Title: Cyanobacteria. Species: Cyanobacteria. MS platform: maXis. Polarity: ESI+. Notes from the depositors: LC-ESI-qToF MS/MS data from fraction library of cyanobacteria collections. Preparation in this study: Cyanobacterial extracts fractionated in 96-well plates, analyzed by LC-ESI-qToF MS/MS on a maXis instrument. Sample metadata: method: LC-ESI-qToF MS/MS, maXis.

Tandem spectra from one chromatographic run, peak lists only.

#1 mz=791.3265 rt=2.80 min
527.861 = 22 | 545.304 = 32 | 546.305 = 23 | 670.352 = 21 | 679.281 = 20 | 680.708 = 20 | 727.359 = 100 | 728.359 = 85 | 777.346 = 23 | 789.356 = 20

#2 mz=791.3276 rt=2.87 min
368.230 = 8 | 369.236 = 11 | 508.287 = 6 | 545.309 = 49 | 546.310 = 15 | 547.319 = 5 | 602.323 = 6 | 727.361 = 100 | 728.363 = 39 | 729.370 = 15

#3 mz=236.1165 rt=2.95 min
107.089 = 86 | 109.063 = 91 | 125.099 = 84 | 137.010 = 80 | 146.032 = 83 | 152.085 = 88 | 165.126 = 83 | 213.927 = 80 | 217.180 = 100 | 224.127 = 80

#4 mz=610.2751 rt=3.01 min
150.091 = 57 | 168.101 = 100 | 517.748 = 66 | 518.253 = 68 | 518.749 = 52 | 520.763 = 40 | 600.247 = 45 | 601.242 = 88 | 607.299 = 55 | 608.768 = 40

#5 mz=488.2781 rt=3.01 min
202.108 = 56 | 255.120 = 100 | 305.116 = 45 | 348.193 = 50 | 350.757 = 49 | 371.201 = 45 | 387.191 = 46 | 413.275 = 47 | 414.264 = 54 | 432.477 = 48

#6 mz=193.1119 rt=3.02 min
63.970 = 67 | 106.997 = 74 | 128.100 = 77 | 141.065 = 65 | 150.054 = 78 | 155.057 = 66 | 162.061 = 100 | 166.030 = 76 | 166.122 = 68 | 183.110 = 69

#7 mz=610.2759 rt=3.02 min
168.101 = 47 | 208.093 = 47 | 337.250 = 44 | 349.665 = 48 | 372.661 = 57 | 436.239 = 44 | 475.251 = 43 | 480.282 = 51 | 517.753 = 100 | 518.251 = 70

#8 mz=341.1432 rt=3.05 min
139.028 = 48 | 147.013 = 41 | 169.078 = 41 | 182.082 = 42 | 197.108 = 41 | 200.097 = 45 | 241.105 = 59 | 255.123 = 46 | 263.131 = 100 | 339.251 = 44

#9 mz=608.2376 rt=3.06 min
150.091 = 39 | 349.662 = 21 | 392.683 = 22 | 452.190 = 24 | 479.758 = 24 | 517.746 = 100 | 518.246 = 32 | 518.753 = 40 | 600.304 = 20 | 606.299 = 70

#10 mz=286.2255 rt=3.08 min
132.963 = 87 | 146.122 = 64 | 153.008 = 71 | 200.098 = 72 | 212.201 = 95 | 240.199 = 95 | 241.195 = 94 | 247.069 = 64 | 265.091 = 84 | 284.288 = 100

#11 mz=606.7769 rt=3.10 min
140.107 = 19 | 223.145 = 20 | 508.742 = 22 | 513.745 = 21 | 517.745 = 100 | 518.251 = 44 | 594.312 = 25 | 594.812 = 25 | 603.288 = 34 | 603.794 = 46

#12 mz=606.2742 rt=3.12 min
150.090 = 26 | 334.177 = 35 | 511.745 = 25 | 517.744 = 49 | 518.249 = 27 | 593.813 = 100 | 594.315 = 75 | 594.818 = 25 | 603.286 = 49 | 603.797 = 24
